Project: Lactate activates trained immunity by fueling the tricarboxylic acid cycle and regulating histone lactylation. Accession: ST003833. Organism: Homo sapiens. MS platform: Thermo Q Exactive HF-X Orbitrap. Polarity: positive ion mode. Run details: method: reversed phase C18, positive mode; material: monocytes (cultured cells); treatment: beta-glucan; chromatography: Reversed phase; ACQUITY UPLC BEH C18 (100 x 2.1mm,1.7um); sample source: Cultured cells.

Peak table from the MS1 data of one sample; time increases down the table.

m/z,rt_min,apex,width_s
500.2407,7.85,5.9e4,5
417.2414,7.85,3.5e4,4
564.4620,7.85,1.1e4,4
417.2031,7.85,1.0e4,19
636.3055,7.87,3.8e4,14
497.3236,7.87,2.5e4,10
606.3034,7.87,2.2e4,16
538.4469,7.87,2.1e4,3
475.3411,7.87,1.4e4,9
454.2103,7.87,9.7e3,4
562.4463,7.87,9.5e3,3
395.1097,7.88,5.2e4,4
391.2089,7.88,4.2e4,15
421.2555,7.88,3.4e4,29
506.2530,7.90,4.8e4,8
440.3365,7.90,3.9e4,6
630.3027,7.90,2.7e4,7
588.2563,7.90,1.6e4,4
431.1858,7.90,1.1e4,18
429.2606,7.92,7.0e4,5
458.2532,7.93,1.7e5,6
446.2529,7.93,1.6e5,6
396.2740,7.93,1.5e5,9
426.3207,7.93,1.1e5,6
581.3080,7.93,9.1e4,63
515.1357,7.93,8.1e4,6
511.3029,7.93,7.9e4,58
533.2851,7.93,5.0e4,47
411.1673,7.93,4.6e4,8
596.2589,7.93,4.6e4,11
441.2262,7.93,4.4e4,6
550.2526,7.93,4.2e4,6
530.2528,7.93,4.0e4,7
435.1669,7.93,4.0e4,11
433.1666,7.93,3.6e4,11
392.2790,7.93,3.1e4,6
648.3501,7.93,3.0e4,15
494.2958,7.93,2.9e4,45
496.1871,7.93,2.8e4,6
636.3499,7.93,2.7e4,7
594.2590,7.93,2.7e4,14
421.2188,7.93,2.7e4,6
393.1944,7.93,1.7e4,12
413.1629,7.93,1.7e4,11
476.2850,7.93,1.6e4,37
527.3339,7.93,1.3e4,10
567.2223,7.93,1.2e4,14
631.3234,7.93,1.2e4,28
411.2567,7.93,1.2e4,8
466.2986,7.93,9.3e3,31
540.2722,7.96,1.3e5,19
582.3194,7.96,1.2e5,7
502.2924,7.96,6.8e4,7
621.3000,7.96,3.8e4,48
620.2952,7.96,3.6e4,21
554.3445,7.96,3.5e4,7
409.1668,7.96,3.3e4,15
390.3209,7.96,3.0e4,14
413.1931,7.96,2.6e4,16
524.2382,7.96,2.6e4,17
557.2698,7.96,2.2e4,19
453.1873,7.96,2.2e4,16
417.1945,7.96,2.1e4,13
508.3032,7.96,2.1e4,7
423.2115,7.96,1.9e4,12
433.2553,7.96,1.8e4,20
399.1833,7.96,1.7e4,18
633.2665,7.96,1.6e4,13
408.1699,7.96,1.5e4,18
622.3701,7.96,1.4e4,6
634.3717,7.96,1.3e4,20
549.9718,7.96,9.8e3,19
391.2013,7.96,9.7e3,19
578.2487,7.96,9.4e3,17
583.2546,7.99,9.1e4,5
520.3032,7.99,8.4e4,7
493.6744,7.99,3.6e4,9
434.2568,7.99,3.2e4,7
511.2550,7.99,2.2e4,9
402.2842,7.99,1.9e4,11
423.2347,7.99,1.1e4,25
514.2564,7.99,1.0e4,6
473.2507,7.99,9.7e3,21
414.2848,7.99,9.4e3,14
626.3095,8.02,1.6e5,6
398.2897,8.02,1.3e5,8
419.2397,8.02,8.5e4,8
391.1877,8.02,3.9e4,6
495.3077,8.02,3.5e4,8
473.3258,8.02,3.0e4,11
414.3211,8.02,2.7e4,9
399.3210,8.02,2.0e4,6
431.1507,8.02,1.3e4,23
482.2295,8.02,1.1e4,15
580.2641,8.04,1.1e5,20
449.2753,8.04,2.4e4,12
419.2685,8.04,1.8e4,6
479.2649,8.04,1.7e4,13
602.2462,8.04,1.3e4,20
490.3525,8.04,1.1e4,12
